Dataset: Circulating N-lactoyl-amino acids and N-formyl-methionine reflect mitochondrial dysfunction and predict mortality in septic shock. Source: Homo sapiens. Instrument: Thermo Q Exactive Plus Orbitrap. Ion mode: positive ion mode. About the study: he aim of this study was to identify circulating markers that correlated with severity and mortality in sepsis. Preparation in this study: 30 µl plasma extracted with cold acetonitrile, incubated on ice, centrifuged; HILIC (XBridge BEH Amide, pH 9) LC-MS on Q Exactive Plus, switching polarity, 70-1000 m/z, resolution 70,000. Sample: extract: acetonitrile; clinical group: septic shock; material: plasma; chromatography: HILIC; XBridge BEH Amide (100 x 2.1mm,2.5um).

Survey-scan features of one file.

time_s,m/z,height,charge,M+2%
814,215.016,2.6e5,-,-
814,214.090,2.5e5,-,-
814,347.017,1.9e5,-,-
814,135.080,1.9e5,-,-
814,126.055,1.2e5,-,-
814,106.068,6.1e4,-,-
814,127.039,3.9e4,-,-
814,288.196,3.8e4,-,-
814,230.990,3.7e4,-,-
815,81.070,4.9e4,-,-
815,139.050,4.7e4,-,-
815,186.107,3.6e4,-,-
816,89.035,8.1e4,-,-
818,124.039,1.2e5,-,-
818,100.039,1.0e5,-,-
819,176.961,1.6e5,-,-
819,198.943,1.6e5,-,-
819,108.044,7.6e4,-,-
819,128.045,3.5e4,-,-
820,188.092,3.9e4,-,-
823,77.070,3.6e4,-,-
828,131.118,6.7e4,-,-
830,290.905,6.9e4,-,-
830,276.921,4.6e4,-,-
830,130.059,3.4e4,-,-
831,143.070,3.2e4,-,-
835,155.974,1.1e5,-,-
835,173.985,3.7e4,-,-
836,254.975,2.2e5,-,-
836,99.044,4.3e4,-,-
836,96.995,3.3e4,-,-
836,115.075,3.1e4,-,-
838,209.990,7.4e4,-,-
838,210.988,5.1e4,-,-
838,247.040,3.7e4,-,-
839,90.091,1.4e5,-,-
841,161.024,1.9e5,-,-
841,114.066,1.8e5,-,-
841,138.055,3.5e4,-,-
843,239.001,8.7e5,-,-
843,208.991,7.7e5,-,-
843,263.056,1.1e5,-,-
843,274.932,1.0e5,-,-
843,199.009,7.9e4,-,-
843,240.000,7.5e4,1,-
843,240.998,5.9e4,-,-
843,316.979,4.2e4,-,-
844,430.161,8.4e4,-,-
844,159.113,7.4e4,-,-
844,88.039,5.7e4,-,-
844,263.038,5.6e4,-,-
844,101.060,4.3e4,-,-
844,286.968,4.2e4,-,-
844,215.093,3.1e4,-,-
845,84.044,5.0e5,-,-
845,104.071,2.6e5,-,-
845,318.939,1.6e5,1,11
845,313.983,1.2e5,1,10
845,136.076,7.6e4,-,-
845,122.060,7.6e4,-,-
845,261.076,4.9e4,-,-
845,113.060,4.7e4,-,-
845,382.200,4.6e4,-,-
845,317.942,4.5e4,-,-
845,501.198,4.4e4,-,-
845,76.039,4.1e4,-,-
845,158.081,4.1e4,-,-
845,154.061,3.6e4,-,-
845,312.987,3.2e4,-,-
847,189.058,1.3e5,-,-
847,174.972,7.1e4,-,-
847,317.172,6.9e4,-,-
847,250.988,5.9e4,-,-
847,103.050,4.4e4,-,-
847,333.146,3.6e4,-,-
848,231.066,2.0e5,1,-
848,191.073,1.3e5,-,-
848,295.190,1.1e5,-,-
849,165.021,7.0e4,-,-
849,182.081,5.5e4,-,-
849,167.037,5.2e4,-,-
849,127.075,4.2e4,-,-
851,229.050,2.6e5,1,-
851,259.061,5.3e4,-,-
851,241.070,4.1e4,-,-
851,226.107,3.1e4,-,-
852,194.118,3.0e5,1,-
852,134.118,1.1e5,-,-
852,172.097,6.5e4,-,-
852,185.081,5.6e4,-,-
852,245.024,3.7e4,-,-
852,409.200,3.3e4,-,-
852,271.227,3.2e4,-,-
853,299.258,5.4e4,-,-
853,338.163,4.1e4,-,-
855,217.107,9.2e4,-,-
855,172.133,9.0e4,-,-
855,109.101,6.1e4,-,-
855,108.056,5.8e4,-,-
855,95.086,4.8e4,-,-
855,223.064,4.2e4,-,-
855,155.107,4.1e4,-,-
855,192.088,3.7e4,-,-
855,197.988,3.3e4,-,-
856,186.149,3.7e4,-,-
857,122.071,1.5e5,-,-
857,316.188,1.2e5,-,-
857,327.008,1.2e5,-,-
857,339.264,1.2e5,1,-
857,329.005,1.1e5,-,-
857,200.164,6.4e4,-,-
857,220.133,5.8e4,-,-
857,294.206,4.9e4,-,-
857,332.162,4.1e4,-,-
857,331.002,3.9e4,-,-
857,227.175,3.0e4,-,-
859,228.196,2.3e5,1,-
859,120.056,2.1e5,-,-
859,214.180,8.3e4,-,-
859,137.071,7.4e4,-,-
859,174.077,7.1e4,-,-
859,143.118,7.0e4,-,-
859,399.250,6.6e4,-,-
859,149.082,5.3e4,-,-
859,473.264,5.3e4,-,-
859,173.082,5.2e4,-,-
859,158.154,5.2e4,-,-
859,199.169,4.7e4,-,-
859,135.067,4.2e4,-,-
859,163.075,4.1e4,-,-
859,98.984,4.1e4,-,-
859,223.045,3.7e4,-,-
860,279.159,1.6e5,1,-
860,415.211,1.1e5,1,-
860,148.087,3.4e4,-,-
861,149.023,4.2e5,1,-
861,313.143,3.8e5,1,-
861,91.054,1.9e5,-,-
861,205.086,1.2e5,-,-
861,134.071,1.1e5,-,-
861,188.176,9.3e4,-,-
861,288.253,8.3e4,-,-
861,432.238,7.7e4,-,-
861,258.243,5.3e4,-,-
861,358.201,5.0e4,-,-
861,179.118,3.9e4,-,-
861,353.266,3.2e4,-,-
861,146.071,3.2e4,-,-
863,290.269,6.3e5,1,-
863,262.238,1.0e5,-,-
863,128.107,9.0e4,-,-
863,256.263,8.2e4,-,-
863,318.300,6.8e4,-,-
863,282.279,5.6e4,-,-
863,228.232,5.3e4,-,-
863,278.903,5.2e4,-,-
863,353.027,4.6e4,-,-
863,288.004,4.5e4,-,-
864,217.083,3.1e4,-,-
865,758.569,7.9e4,1,-
867,125.107,1.1e5,-,-
867,782.569,3.6e4,1,-
868,198.185,3.4e4,-,-
869,122.096,6.7e5,1,-
869,142.123,1.1e5,-,-
869,258.279,8.9e4,1,-
869,172.169,4.3e4,-,-
869,297.022,3.8e4,-,-
869,302.939,3.4e4,-,-
870,156.138,4.4e4,-,-
870,115.123,3.5e4,-,-
872,281.048,1.5e5,-,-
872,274.274,5.5e4,-,-
872,375.098,4.1e4,-,-
872,218.936,3.5e4,-,-
874,246.243,1.6e5,1,-
874,339.038,1.3e5,-,-
874,111.092,1.1e5,-,-
874,337.049,5.9e4,-,-
874,242.973,3.5e4,-,-
876,315.067,1.2e5,1,-
876,361.020,5.0e4,-,-
877,218.211,4.0e4,-,-
878,139.123,7.7e4,-,-
880,304.899,4.2e4,-,-
881,346.310,8.1e4,1,-
882,304.300,1.7e5,1,-
882,348.326,1.1e5,1,-
882,219.174,4.0e4,-,-
882,318.059,3.6e4,-,-
882,332.331,3.0e4,-,-
884,242.284,3.5e4,-,-
885,230.248,3.0e5,1,-
885,270.279,3.8e4,-,-
886,317.056,3.1e5,-,-
886,359.124,2.1e5,1,-
886,337.142,1.7e5,-,-
886,396.916,7.3e4,-,-
886,266.106,6.5e4,-,-
886,330.098,5.2e4,-,-
886,113.107,4.4e4,-,-
886,355.011,3.1e4,-,-
886,127.075,2.9e4,-,-
888,202.217,1.3e5,-,-
888,224.095,8.9e4,-,-
888,386.124,8.3e4,-,-
888,289.071,8.0e4,-,-
888,272.295,4.2e4,-,-
888,457.161,3.4e4,-,-
889,278.106,4.1e4,-,-
889,174.185,3.2e4,-,-
890,118.086,6.6e5,-,-
894,312.155,3.9e4,-,-
895,75.055,4.8e5,-,-
895,191.154,1.3e5,1,-
895,243.134,6.9e4,-,-
895,391.960,6.7e4,-,-
895,155.070,6.6e4,-,-
895,364.142,6.2e4,-,-
895,288.087,6.1e4,-,-
895,275.094,6.0e4,-,-
895,400.887,5.3e4,-,-
895,408.180,4.6e4,-,-
895,346.131,4.2e4,-,-
895,334.137,4.0e4,-,-
895,302.982,3.9e4,-,-
895,290.105,3.6e4,-,-
895,188.958,3.1e4,-,-
897,165.139,6.7e4,-,-
897,360.985,5.6e4,-,-
897,310.131,4.5e4,-,-
897,248.095,3.2e4,-,-
901,177.139,1.7e5,1,-
901,185.165,3.7e4,-,-
902,74.096,3.5e5,-,-
903,137.107,2.4e5,1,-
903,120.081,2.3e5,1,-
903,136.062,9.1e4,-,-
903,265.116,4.9e4,-,-
905,322.910,7.5e4,-,-
905,382.877,3.8e4,-,-
907,144.982,1.5e5,-,-
907,136.112,4.0e4,-,-
907,518.900,3.7e4,1,-
907,338.884,3.0e4,-,-
913,346.946,3.3e4,-,-
914,700.627,7.0e4,1,14
914,513.945,3.5e4,-,-
920,118.123,4.4e5,-,-
920,100.112,4.2e5,-,-
920,146.980,7.5e4,-,-
920,876.801,6.0e4,1,27
920,230.140,5.8e4,-,-
922,786.600,7.7e4,-,-
922,761.588,6.5e4,1,-
922,780.552,4.1e4,-,-
922,138.077,3.0e4,-,-
923,107.967,6.9e4,-,-
924,784.584,6.1e4,1,-
924,165.139,3.3e4,-,-
924,415.211,3.1e4,-,-
926,100.112,4.5e5,-,-
926,758.569,3.3e5,1,-
926,760.584,1.6e5,-,-
926,782.569,1.3e5,1,-
926,104.107,9.8e4,-,-
926,732.553,4.1e4,1,-
926,810.600,3.5e4,1,-
926,787.603,3.4e4,1,-
